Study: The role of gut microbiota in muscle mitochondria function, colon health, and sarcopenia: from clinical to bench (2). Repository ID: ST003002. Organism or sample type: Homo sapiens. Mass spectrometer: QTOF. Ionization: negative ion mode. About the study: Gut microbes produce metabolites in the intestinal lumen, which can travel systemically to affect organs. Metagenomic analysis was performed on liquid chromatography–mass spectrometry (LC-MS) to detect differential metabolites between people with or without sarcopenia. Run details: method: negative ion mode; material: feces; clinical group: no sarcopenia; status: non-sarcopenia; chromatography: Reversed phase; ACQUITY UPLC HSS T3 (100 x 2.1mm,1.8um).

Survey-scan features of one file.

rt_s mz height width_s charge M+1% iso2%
268 563.154 1.2e3 5 1 30 -
268 257.166 9.1e2 6 - - -
268 497.274 8.9e2 3 - - -
268 319.165 7.1e2 10 - - -
268 389.164 5.9e2 7 - - -
268 220.846 4.4e2 30 - - -
268 381.191 3.5e2 3 - - -
268 955.968 3.4e2 33 - - -
269 560.269 5.1e2 3 - - -
269 317.150 4.8e2 5 - - -
269 193.816 3.8e2 15 - - -
269 256.821 2.8e2 11 - - -
269 346.129 1.2e3 3 - - -
269 220.115 7.2e2 3 - - -
269 313.148 6.4e2 6 - - -
269 379.187 5.6e2 10 - - -
269 409.125 5.2e2 3 - - -
269 313.071 3.4e2 3 - - -
269 189.957 2.8e2 5 - - -
269 599.130 2.8e2 3 - - -
270 269.045 1.5e3 6 - - -
270 609.328 1.4e3 6 1 43 -
270 842.406 5.3e2 2 - - -
270 472.986 4.4e2 5 - - -
270 474.983 3.8e2 4 - - -
270 87.045 3.3e2 3 - - -
270 1036.992 3.1e2 7 - - -
270 529.219 1.3e3 3 1 29 39
270 144.045 1.1e3 3 - - -
270 591.209 9.7e2 3 - - -
270 515.224 6.3e2 3 - - -
270 273.169 5.0e2 15 - - -
270 361.186 3.2e2 2 - - -
270 233.139 3.1e2 6 - - -
270 217.850 2.9e2 11 - - -
270 361.221 2.5e2 3 - - -
271 184.098 6.8e2 6 - - -
271 122.894 3.3e2 15 - - -
271 243.897 3.2e2 6 - - -
271 77.040 2.9e2 2 - - -
271 345.192 2.6e2 3 - - -
271 212.129 1.1e3 5 - - -
271 540.243 7.8e2 3 - - -
271 433.259 4.8e2 2 - - -
271 513.224 4.4e2 2 - - -
271 179.841 3.3e2 12 - - -
272 136.077 1.2e3 3 - - -
272 400.171 8.5e2 3 - - -
272 201.802 7.4e2 26 - - -
272 355.173 5.1e2 10 - - -
272 981.016 3.4e2 16 - - -
272 158.847 3.1e2 5 - - -
272 285.133 4.7e2 3 - - -
272 401.217 4.6e2 18 - - -
273 482.028 8.2e2 4 - - -
273 480.032 7.4e2 3 - - -
273 283.967 3.4e2 13 - - -
273 570.290 3.4e2 3 - - -
273 213.113 3.4e2 11 - - -
273 209.949 7.4e2 14 - - -
274 371.169 3.1e2 4 - - -
274 345.135 8.2e2 4 - - -
274 587.286 5.0e2 4 - - -
274 293.103 4.8e2 2 - - -
274 514.891 2.9e2 3 - - -
274 189.857 2.6e2 6 - - -
274 461.187 2.5e2 3 - - -
275 350.180 4.9e2 6 - - -
275 259.182 1.4e3 6 - - -
275 412.171 6.1e2 7 - - -
275 343.082 5.9e2 4 - - -
275 485.219 3.9e2 2 - - -
275 168.887 3.6e2 9 - - -
276 307.167 1.0e3 3 - - -
276 293.034 7.1e2 4 - - -
276 501.107 6.9e2 3 - - -
276 432.032 5.4e2 2 - - -
276 381.201 4.2e2 5 - - -
276 525.152 3.7e2 2 - - -
276 484.021 3.3e2 5 - - -
276 298.983 3.2e2 3 - - -
276 293.079 1.5e3 3 - - -
276 329.102 1.5e3 3 - - -
276 220.022 9.6e2 3 - - -
276 217.048 9.6e2 4 - - -
276 528.127 8.7e2 3 - - -
276 297.883 7.4e2 4 - - -
276 296.008 5.7e2 3 - - -
276 601.183 5.2e2 2 - - -
276 193.004 5.2e2 3 - - -
276 369.064 5.1e2 2 - - -
276 434.029 5.0e2 3 - - -
276 259.155 4.9e2 3 - - -
276 293.139 4.9e2 3 - - -
276 503.104 4.3e2 3 - - -
276 419.149 4.2e2 5 - - -
276 381.227 4.0e2 3 - - -
276 158.847 3.0e2 3 - - -
277 345.227 1.4e3 9 1 21 -
277 295.886 8.4e2 4 - - -
277 380.145 5.4e2 2 - - -
277 277.920 4.9e2 3 - - -
277 166.088 4.8e2 4 - - -
277 227.129 4.6e2 41 - - -
277 315.180 4.6e2 3 - - -
277 347.242 4.3e2 3 - - -
277 268.990 3.6e2 2 - - -
277 303.171 3.2e2 4 - - -
277 489.212 7.5e2 2 - - -
277 257.139 6.5e2 3 - - -
277 229.144 6.0e2 7 - - -
277 179.071 5.7e2 3 - - -
277 383.200 3.8e2 2 - - -
277 323.187 2.6e2 3 - - -
278 446.192 7.1e2 3 - - -
278 418.213 5.9e2 3 - - -
278 419.174 2.7e2 2 - - -
278 345.191 3.9e2 5 - - -
278 177.846 3.7e2 2 - - -
278 275.177 3.4e2 5 - - -
278 113.989 3.1e2 11 - - -
279 422.136 7.8e2 3 - - -
279 509.310 4.3e2 2 - - -
279 317.113 4.1e2 4 - - -
279 450.159 3.8e2 4 - - -
279 127.871 2.9e2 8 - - -
279 255.114 7.3e2 6 - - -
279 192.958 4.4e2 4 - - -
279 134.895 3.7e2 10 - - -
279 203.832 3.5e2 14 - - -
280 144.045 1.6e3 3 - - -
280 619.276 1.2e3 3 1 36 -
280 573.270 5.9e2 3 - - -
280 132.046 5.2e2 3 - - -
280 367.183 4.5e2 3 - - -
280 115.077 3.4e2 8 - - -
280 174.056 1.6e3 2 - - -
280 449.156 1.5e3 5 - - -
280 257.130 9.6e2 4 - - -
280 128.051 7.8e2 3 - - -
280 327.087 6.7e2 3 - - -
280 241.107 6.5e2 4 - - -
281 375.202 1.4e3 3 - - -
281 431.144 3.6e2 5 - - -
281 287.149 1.0e3 4 - - -
281 253.108 6.9e2 3 - - -
281 980.500 6.5e2 2 - - -
281 595.182 4.3e2 4 - - -
281 329.159 4.3e2 4 - - -
281 393.892 3.4e2 17 - - -
281 422.202 3.1e2 2 - - -
282 414.187 9.1e2 8 1 43 -
282 442.091 8.4e2 3 - - -
282 357.190 7.6e2 9 - - -
282 602.352 2.6e2 5 - - -
282 689.285 4.8e2 5 - - -
282 981.014 2.6e2 4 - - -
283 693.258 9.7e2 5 - - -
283 694.273 8.8e2 9 - - -
283 659.329 6.5e2 10 - - -
283 239.129 6.4e2 5 - - -
283 615.314 9.0e2 10 1 45 -
283 707.325 8.0e2 4 1 41 -
283 627.338 6.6e2 6 - - -
283 225.113 5.7e2 2 - - -
283 306.119 4.1e2 2 - - -
283 736.237 4.1e2 8 - - -
283 345.192 3.9e2 3 - - -
283 410.238 3.4e2 4 - - -
283 347.243 3.1e2 3 - - -
283 399.200 2.8e2 4 - - -
284 406.207 1.0e3 7 - - -
284 408.222 7.0e2 12 - - -
284 713.281 6.9e2 11 - - -
284 382.196 6.0e2 2 - - -
284 259.155 3.9e2 2 - - -
284 678.309 1.2e3 10 1 41 -
284 380.146 7.8e2 4 - - -
284 199.133 4.0e2 2 - - -
284 610.331 3.2e2 4 - - -
285 317.150 1.4e3 3 - - -
285 155.108 5.5e2 5 - - -
285 633.068 7.4e2 3 - - -
285 315.122 5.6e2 2 - - -
285 82.954 5.3e2 55 - - -
285 373.186 3.9e2 6 - - -
285 695.278 3.5e2 10 - - -
285 343.176 3.2e2 8 - - -
286 378.118 4.7e2 2 - - -
286 509.311 4.3e2 2 - - -
286 502.217 3.3e2 6 - - -
286 484.207 3.1e2 3 - - -
286 1036.992 3.0e2 5 - - -
286 721.311 5.0e2 6 - - -
287 621.327 4.1e2 6 - - -
287 369.191 4.2e2 16 - - -
287 409.224 3.3e2 6 - - -
288 538.225 3.1e2 2 - - -
288 417.132 9.3e2 3 - - -
288 563.234 5.8e2 4 - - -
